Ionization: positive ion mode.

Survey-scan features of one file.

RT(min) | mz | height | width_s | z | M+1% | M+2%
14.10 | 707.481 | 5.1e0 | 3 | - | - | -
14.11 | 438.389 | 9.1e0 | 4 | - | - | -
14.11 | 540.206 | 3.7e1 | 6 | - | - | -
14.11 | 284.918 | 2.1e1 | 4 | - | - | -
14.11 | 110.020 | 1.9e1 | 19 | - | - | -
14.11 | 487.372 | 7.0e0 | 4 | - | - | -
14.12 | 271.099 | 3.8e1 | 4 | - | - | -
14.12 | 290.614 | 3.2e1 | 4 | - | - | -
14.12 | 537.195 | 2.1e1 | 8 | - | - | -
14.12 | 113.962 | 1.6e1 | 4 | - | - | -
14.13 | 578.195 | 1.7e1 | 6 | - | - | -
14.14 | 109.103 | 6.3e0 | 6 | - | - | -
14.16 | 702.535 | 1.7e1 | 4 | - | - | -
14.16 | 526.436 | 1.5e1 | 5 | - | - | -
14.16 | 243.893 | 3.7e1 | 4 | - | - | -
14.16 | 182.967 | 3.7e1 | 25 | - | - | -
14.16 | 639.131 | 2.2e1 | 4 | - | - | -
14.17 | 337.155 | 3.5e1 | 6 | - | - | -
14.17 | 156.990 | 9.1e0 | 7 | - | - | -
14.17 | 123.121 | 5.1e0 | 3 | - | - | -
14.18 | 101.007 | 1.7e1 | 4 | - | - | -
14.18 | 549.431 | 9.6e0 | 4 | - | - | -
14.18 | 185.995 | 6.1e0 | 5 | - | - | -
14.19 | 290.621 | 2.6e1 | 4 | 2 | 23 | -
14.19 | 658.518 | 1.4e1 | 5 | - | - | -
14.20 | 101.070 | 1.4e1 | 2 | - | - | -
14.21 | 223.992 | 2.8e1 | 9 | - | - | -
14.21 | 468.273 | 6.1e0 | 4 | - | - | -
14.22 | 271.099 | 4.2e1 | 13 | 2 | 39 | -
14.22 | 113.970 | 1.4e1 | 3 | - | - | -
14.22 | 482.409 | 1.2e1 | 6 | - | - | -
14.22 | 101.508 | 1.0e1 | 4 | - | - | -
14.22 | 467.279 | 2.4e1 | 5 | - | - | -
14.22 | 506.263 | 2.1e1 | 6 | - | - | -
14.22 | 532.403 | 1.6e1 | 6 | - | - | -
14.22 | 578.213 | 1.2e1 | 3 | - | - | -
14.22 | 138.985 | 9.1e0 | 5 | - | - | -
14.22 | 338.348 | 8.1e0 | 7 | - | - | -
14.22 | 263.236 | 6.1e0 | 6 | - | - | -
14.23 | 115.964 | 2.4e1 | 4 | - | - | -
14.23 | 241.893 | 2.2e1 | 5 | - | - | -
14.23 | 313.915 | 1.4e1 | 4 | - | - | -
14.24 | 506.273 | 1.6e1 | 5 | - | - | -
14.24 | 422.382 | 9.1e0 | 4 | - | - | -
14.24 | 128.964 | 7.1e0 | 4 | - | - | -
14.24 | 137.966 | 7.1e0 | 7 | - | - | -
14.25 | 243.886 | 3.7e1 | 5 | - | - | -
14.25 | 245.889 | 2.2e1 | 6 | - | - | -
14.26 | 686.135 | 7.1e0 | 4 | - | - | -
14.27 | 290.608 | 2.3e1 | 7 | - | - | -
14.27 | 337.282 | 1.4e1 | 4 | - | - | -
14.27 | 114.017 | 7.1e0 | 4 | - | - | -
14.27 | 483.281 | 3.5e1 | 15 | - | - | -
14.27 | 117.964 | 1.3e1 | 5 | - | - | -
14.27 | 183.961 | 9.1e0 | 4 | - | - | -
14.28 | 243.890 | 4.3e1 | 5 | - | - | -
14.28 | 186.981 | 3.6e1 | 12 | - | - | -
14.28 | 302.983 | 2.7e1 | 8 | - | - | -
14.28 | 115.968 | 2.1e1 | 4 | - | - | -
14.30 | 537.190 | 1.9e1 | 7 | - | - | -
14.30 | 102.132 | 1.0e1 | 10 | - | - | -
14.30 | 117.958 | 7.3e0 | 4 | - | - | -
14.30 | 160.986 | 6.1e0 | 2 | - | - | -
14.31 | 145.953 | 1.8e1 | 5 | - | - | -
14.31 | 141.955 | 1.8e1 | 9 | - | - | -
14.31 | 144.982 | 1.4e1 | 7 | - | - | -
14.31 | 614.530 | 7.1e0 | 5 | - | - | -
14.32 | 685.133 | 1.4e1 | 4 | - | - | -
14.33 | 641.121 | 1.2e1 | 11 | - | - | -
14.33 | 542.196 | 1.7e1 | 5 | - | - | -
14.33 | 271.607 | 1.1e1 | 5 | - | - | -
14.33 | 344.007 | 7.9e0 | 5 | - | - | -
14.34 | 314.275 | 2.8e1 | 6 | - | - | -
14.34 | 643.127 | 5.1e0 | 6 | - | - | -
14.36 | 422.379 | 1.7e1 | 10 | - | - | -
14.36 | 482.388 | 9.5e0 | 3 | - | - | -
14.36 | 687.117 | 9.1e0 | 6 | - | - | -
14.37 | 140.999 | 3.6e1 | 14 | - | - | -
14.37 | 115.969 | 2.6e1 | 6 | - | - | -
14.37 | 506.264 | 1.7e1 | 8 | - | - | -
14.37 | 313.910 | 1.4e1 | 4 | - | - | -
14.37 | 508.266 | 7.1e0 | 5 | - | - | -
14.38 | 443.346 | 1.7e1 | 8 | - | - | -
14.38 | 511.230 | 8.9e0 | 5 | - | - | -
14.38 | 582.595 | 6.5e0 | 3 | - | - | -
14.38 | 422.384 | 1.4e1 | 4 | - | - | -
14.39 | 290.618 | 2.5e1 | 6 | - | - | -
14.39 | 100.014 | 1.9e1 | 37 | - | - | -
14.39 | 682.140 | 7.1e0 | 6 | - | - | -
14.40 | 182.968 | 3.6e1 | 7 | - | - | -
14.41 | 449.271 | 3.9e1 | 6 | - | - | -
14.41 | 186.986 | 3.2e1 | 5 | - | - | -
14.41 | 542.197 | 1.7e1 | 5 | - | - | -
14.41 | 965.573 | 1.4e1 | 4 | 1 | 71 | -
14.41 | 377.328 | 1.0e1 | 7 | - | - | -
14.42 | 482.465 | 1.1e1 | 4 | - | - | -
14.42 | 300.986 | 9.1e0 | 3 | - | - | -
14.42 | 508.266 | 7.1e0 | 5 | - | - | -
14.43 | 101.071 | 2.2e1 | 9 | - | - | -
14.43 | 110.021 | 1.8e1 | 13 | - | - | -
14.43 | 686.153 | 1.0e1 | 4 | - | - | -
14.43 | 258.925 | 6.1e0 | 3 | - | - | -
14.43 | 247.884 | 5.1e0 | 4 | - | - | -
14.44 | 302.978 | 4.5e1 | 6 | - | - | -
14.44 | 485.292 | 2.3e1 | 5 | - | - | -
14.44 | 480.447 | 9.1e0 | 3 | - | - | -
14.44 | 314.281 | 3.4e1 | 7 | - | - | -
14.44 | 142.992 | 2.1e1 | 15 | - | - | -
14.44 | 352.325 | 1.3e1 | 4 | - | - | -
14.44 | 578.590 | 7.1e0 | 3 | - | - | -
14.45 | 141.989 | 3.6e1 | 4 | - | - | -
14.45 | 113.018 | 3.5e1 | 19 | - | - | -
14.45 | 312.262 | 2.0e1 | 6 | - | - | -
14.45 | 526.443 | 1.2e1 | 3 | - | - | -
14.45 | 927.243 | 7.1e0 | 3 | - | - | -
14.46 | 639.137 | 2.4e1 | 12 | - | - | -
14.47 | 271.102 | 3.3e1 | 14 | - | - | -
14.47 | 483.275 | 2.7e1 | 6 | - | - | -
14.47 | 641.128 | 1.8e1 | 6 | - | - | -
14.47 | 113.966 | 1.5e1 | 7 | - | - | -
14.47 | 117.963 | 1.5e1 | 6 | - | - | -
14.47 | 102.129 | 1.2e1 | 14 | - | - | -
14.48 | 449.265 | 2.9e1 | 4 | - | - | -
14.48 | 313.910 | 1.2e1 | 5 | - | - | -
14.48 | 540.555 | 8.8e0 | 4 | - | - | -
14.49 | 138.978 | 2.0e1 | 4 | - | - | -
14.49 | 338.341 | 1.9e1 | 4 | - | - | -
14.49 | 552.558 | 7.1e0 | 5 | - | - | -
14.49 | 467.277 | 4.4e1 | 13 | - | - | -
14.49 | 245.883 | 2.5e1 | 5 | - | - | -
14.49 | 478.446 | 1.2e1 | 4 | - | - | -
14.49 | 453.786 | 9.1e0 | 4 | - | - | -
14.49 | 102.506 | 5.1e0 | 4 | - | - | -
14.50 | 302.983 | 3.2e1 | 14 | - | - | -
14.50 | 484.285 | 1.0e1 | 4 | - | - | -
14.50 | 648.649 | 7.1e0 | 3 | - | - | -
14.51 | 540.203 | 3.5e1 | 9 | - | - | -
14.51 | 636.661 | 9.1e0 | 6 | - | - | -
14.51 | 564.552 | 7.1e0 | 4 | - | - | -
14.52 | 149.027 | 1.0e1 | 4 | - | - | -
14.52 | 154.964 | 7.9e0 | 3 | - | - | -
14.53 | 314.285 | 3.6e1 | 10 | - | - | -
14.53 | 536.198 | 1.0e1 | 4 | - | - | -
14.53 | 548.519 | 8.1e0 | 3 | - | - | -
14.53 | 300.982 | 7.1e0 | 4 | - | - | -
14.54 | 584.503 | 1.0e1 | 5 | - | - | -
14.54 | 580.231 | 9.8e0 | 3 | - | - | -
14.54 | 101.506 | 8.4e0 | 3 | - | - | -
14.55 | 186.982 | 2.9e1 | 6 | - | - | -
14.55 | 241.891 | 1.9e1 | 16 | - | - | -
14.55 | 578.187 | 1.4e1 | 6 | - | - | -
14.55 | 518.451 | 1.1e1 | 3 | - | - | -
14.55 | 449.262 | 3.1e1 | 6 | - | - | -
14.55 | 1023.475 | 8.1e0 | 8 | - | - | -
14.55 | 1025.477 | 6.1e0 | 5 | - | - | -
14.56 | 543.214 | 2.1e1 | 4 | - | - | -
14.56 | 312.265 | 1.9e1 | 6 | - | - | -
14.56 | 158.966 | 1.4e1 | 3 | - | - | -
14.56 | 453.797 | 7.1e0 | 4 | - | - | -
14.57 | 141.988 | 3.7e1 | 4 | - | - | -
14.57 | 112.519 | 3.5e1 | 55 | - | - | -
14.59 | 537.210 | 1.5e1 | 5 | - | - | -
14.59 | 100.963 | 5.1e0 | 5 | - | - | -
14.60 | 542.199 | 1.9e1 | 3 | - | - | -
14.60 | 110.016 | 1.4e1 | 4 | - | - | -
14.60 | 142.999 | 1.6e1 | 3 | - | - | -
14.60 | 1021.485 | 9.1e0 | 5 | - | - | -
14.60 | 417.255 | 8.1e0 | 4 | - | - | -
14.60 | 550.544 | 7.1e0 | 6 | - | - | -
14.61 | 506.484 | 1.0e1 | 6 | - | - | -
14.62 | 271.096 | 3.1e1 | 5 | - | - | -
14.63 | 186.986 | 3.1e1 | 4 | - | - | -
14.63 | 636.300 | 3.0e1 | 4 | - | - | -
14.63 | 115.970 | 1.8e1 | 3 | - | - | -
14.63 | 536.186 | 9.1e0 | 5 | - | - | -
14.63 | 881.176 | 7.1e0 | 4 | - | - | -
14.64 | 782.255 | 1.5e1 | 4 | - | - | -
14.64 | 387.147 | 1.2e1 | 5 | - | - | -
14.64 | 580.216 | 1.1e1 | 3 | - | - | -
14.64 | 273.170 | 1.0e1 | 5 | - | - | -
14.64 | 966.533 | 5.1e0 | 4 | - | - | -
14.65 | 682.366 | 3.8e1 | 3 | - | - | -
14.65 | 636.305 | 3.8e1 | 7 | - | - | -
14.65 | 737.380 | 3.7e1 | 4 | - | - | -
14.65 | 388.145 | 2.5e1 | 4 | - | - | -
14.65 | 368.129 | 1.7e1 | 5 | - | - | -
14.65 | 368.628 | 1.6e1 | 5 | - | - | -
14.65 | 522.502 | 1.5e1 | 5 | - | - | -
14.65 | 138.978 | 1.4e1 | 7 | - | - | -
14.65 | 739.233 | 1.3e1 | 5 | - | - | -
14.65 | 183.968 | 6.1e0 | 4 | - | - | -
14.66 | 668.356 | 2.2e1 | 7 | - | - | -
14.66 | 660.309 | 2.2e1 | 4 | - | - | -
14.66 | 780.263 | 1.9e1 | 7 | - | - | -
14.66 | 352.324 | 1.4e1 | 4 | - | - | -
14.66 | 141.988 | 4.1e1 | 5 | - | - | -
14.66 | 367.636 | 3.2e1 | 6 | - | - | -
14.66 | 588.248 | 1.8e1 | 3 | - | - | -
14.66 | 468.443 | 1.3e1 | 3 | - | - | -
14.66 | 593.592 | 8.9e0 | 5 | - | - | -
